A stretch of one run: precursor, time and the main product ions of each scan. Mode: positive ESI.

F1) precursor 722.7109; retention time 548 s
722.706, 935 | 705.612, 55 | 705.498, 57 | 687.611, 133
603.535, 251 | 451.377, 58 | 423.352, 999 | 395.314, 44
59.063, 89

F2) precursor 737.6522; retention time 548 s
720.623, 134 | 720.599, 336 | 720.557, 179 | 702.566, 669
684.565, 327 | 670.444, 173 | 650.675, 999 | 650.648, 447
649.656, 127 | 646.668, 170 | 630.735, 167 | 449.286, 106
432.279, 208 | 328.362, 272 | 195.001, 180 | 180.008, 168
179.002, 156 | 59.062, 360

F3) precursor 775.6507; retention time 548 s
766.986, 181 | 757.739, 360 | 757.502, 90 | 716.125, 131
715.487, 219 | 715.451, 219 | 676.696, 85 | 676.662, 426
674.649, 170 | 658.645, 84 | 658.620, 231 | 581.636, 434
452.522, 104 | 262.256, 212 | 195.035, 114 | 185.076, 245
184.072, 999 | 59.062, 473

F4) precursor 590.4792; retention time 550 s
590.484, 374 | 573.400, 55 | 354.410, 379 | 237.084, 999
195.036, 371 | 116.966, 63

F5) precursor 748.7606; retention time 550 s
748.763, 441 | 731.627, 68 | 713.647, 54 | 713.622, 106
649.656, 999 | 494.495, 43 | 423.360, 83 | 394.407, 57
310.310, 43 | 282.278, 57 | 184.072, 151

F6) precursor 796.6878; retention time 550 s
796.698, 999 | 779.651, 154 | 763.521, 93 | 761.688, 47
761.662, 79 | 745.494, 55 | 737.500, 87 | 714.612, 70
676.532, 70 | 655.568, 43 | 549.501, 56 | 523.461, 43
523.437, 66 | 509.455, 80 | 495.405, 143 | 473.397, 92
339.292, 47 | 184.073, 76

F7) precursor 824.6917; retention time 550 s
824.703, 999 | 807.700, 55 | 765.580, 19 | 683.601, 17
579.487, 44 | 577.520, 67 | 563.502, 105 | 553.454, 42
553.433, 24 | 551.491, 77 | 551.439, 46 | 549.485, 250
547.476, 28 | 537.482, 60 | 535.465, 46 | 533.459, 32
521.439, 18 | 184.073, 56

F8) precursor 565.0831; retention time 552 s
565.080, 98 | 371.054, 999 | 329.007, 134 | 310.996, 47
195.036, 280

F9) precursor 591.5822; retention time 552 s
591.581, 999 | 574.609, 91 | 573.597, 150 | 533.360, 154
355.416, 382 | 354.410, 152 | 238.086, 257 | 237.083, 810
196.040, 177 | 195.035, 418 | 134.982, 44 | 116.967, 65
59.063, 411

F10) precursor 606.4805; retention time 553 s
606.477, 109 | 589.588, 386 | 571.585, 92 | 412.451, 536
300.326, 48 | 217.018, 81 | 195.037, 999 | 116.969, 76

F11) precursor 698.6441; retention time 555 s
681.616, 325 | 680.622, 379 | 663.623, 999 | 481.425, 109
467.408, 69 | 453.398, 132 | 439.374, 86 | 425.385, 463
424.383, 278 | 423.385, 114 | 407.363, 218 | 369.351, 149
315.277, 110 | 314.278, 233 | 313.275, 167 | 177.167, 71
175.148, 73 | 149.132, 68

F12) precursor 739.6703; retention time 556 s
681.616, 97 | 680.619, 999 | 640.640, 47 | 59.063, 47

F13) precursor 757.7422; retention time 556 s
757.739, 999 | 697.586, 90 | 338.246, 23 | 337.240, 37
100.113, 437 | 83.087, 27

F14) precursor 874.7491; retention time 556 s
680.618, 999 | 575.465, 44 | 217.017, 505

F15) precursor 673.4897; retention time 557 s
638.613, 999 | 358.341, 190

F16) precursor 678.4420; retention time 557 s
660.662, 290 | 643.635, 999 | 642.633, 174 | 641.628, 55
362.359, 78 | 361.354, 74 | 292.299, 106

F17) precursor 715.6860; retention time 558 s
715.682, 999 | 521.486, 56 | 479.531, 107 | 365.325, 58
229.196, 12 | 109.104, 13 | 59.090, 13 | 59.063, 266

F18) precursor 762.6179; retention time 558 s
762.614, 999 | 702.599, 64 | 680.617, 892 | 519.436, 171
491.410, 102 | 184.073, 103

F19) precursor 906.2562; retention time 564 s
906.258, 999 | 888.767, 10 | 870.764, 33 | 605.550, 11
604.532, 11 | 603.527, 17 | 602.528, 13 | 589.507, 18
552.601, 44 | 503.102, 19 | 429.087, 185 | 415.036, 14
355.071, 109 | 341.018, 43 | 281.053, 42 | 221.085, 33
207.033, 11 | 59.063, 38

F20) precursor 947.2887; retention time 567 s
947.277, 999 | 912.782, 23 | 911.764, 52 | 895.757, 42
893.756, 38 | 887.535, 42 | 753.628, 110 | 629.517, 32
605.543, 17 | 604.536, 42 | 603.530, 73 | 602.502, 19
591.531, 33 | 411.056, 20 | 354.409, 87 | 339.285, 37
100.113, 70 | 59.064, 70

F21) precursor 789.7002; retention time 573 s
772.641, 66 | 771.733, 174 | 574.492, 90 | 572.474, 47
548.474, 213 | 547.469, 87 | 546.458, 360 | 545.456, 172
544.447, 67 | 522.461, 206 | 521.453, 87 | 520.443, 999
519.440, 514 | 518.422, 409 | 517.426, 177 | 494.431, 47
492.415, 77 | 184.074, 188

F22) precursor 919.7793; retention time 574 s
902.789, 55 | 884.772, 999 | 866.764, 90 | 630.552, 94
620.528, 256 | 619.528, 120 | 604.536, 369 | 603.528, 208
602.520, 414 | 601.516, 200 | 576.504, 67

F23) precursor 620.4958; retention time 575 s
620.497, 118 | 606.651, 184 | 426.466, 366 | 195.036, 999
116.967, 69

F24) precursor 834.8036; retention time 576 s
834.792, 999 | 817.742, 661 | 799.730, 48 | 799.701, 47
758.740, 46 | 589.473, 37 | 577.516, 42 | 575.499, 98
565.476, 46 | 551.496, 60 | 549.485, 454 | 547.470, 204
535.487, 671 | 534.484, 275 | 521.453, 175 | 310.279, 47
88.077, 166 | 59.063, 56

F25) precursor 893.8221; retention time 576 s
876.768, 296 | 858.755, 489 | 620.530, 126 | 619.521, 62
606.546, 169 | 605.541, 155 | 604.536, 999 | 603.529, 523
602.522, 90 | 594.507, 337 | 593.503, 326 | 592.503, 169
578.518, 285 | 577.517, 147 | 576.503, 517 | 575.500, 310
550.489, 50 | 339.287, 48

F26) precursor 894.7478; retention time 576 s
877.778, 204 | 859.765, 311 | 605.539, 242 | 604.532, 117
603.532, 397 | 595.515, 52 | 594.509, 51 | 579.522, 48
577.517, 999 | 576.501, 82 | 575.500, 95

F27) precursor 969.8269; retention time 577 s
969.821, 999 | 966.721, 11 | 966.633, 19 | 952.821, 11
952.790, 8 | 950.774, 8 | 934.785, 101 | 909.663, 16
775.605, 8 | 656.573, 11 | 644.521, 13 | 630.548, 18
628.531, 21 | 603.531, 12 | 575.506, 21 | 195.036, 38
184.073, 23 | 59.061, 12

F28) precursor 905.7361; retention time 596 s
847.670, 41 | 823.672, 999 | 604.531, 51 | 602.524, 40

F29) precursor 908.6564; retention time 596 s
908.646, 353 | 891.738, 52 | 826.688, 55 | 823.673, 999
563.488, 105 | 562.485, 90

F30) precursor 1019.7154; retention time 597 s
1019.705, 619 | 849.686, 60 | 825.682, 999 | 824.679, 300
823.679, 56 | 696.503, 93 | 674.518, 204 | 673.516, 130
217.015, 44 | 195.036, 881 | 116.968, 49

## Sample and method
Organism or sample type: Homo sapiens
Sample: material: cultured liver cells; strain: Huh-7; method: positive mode QTOF
Title: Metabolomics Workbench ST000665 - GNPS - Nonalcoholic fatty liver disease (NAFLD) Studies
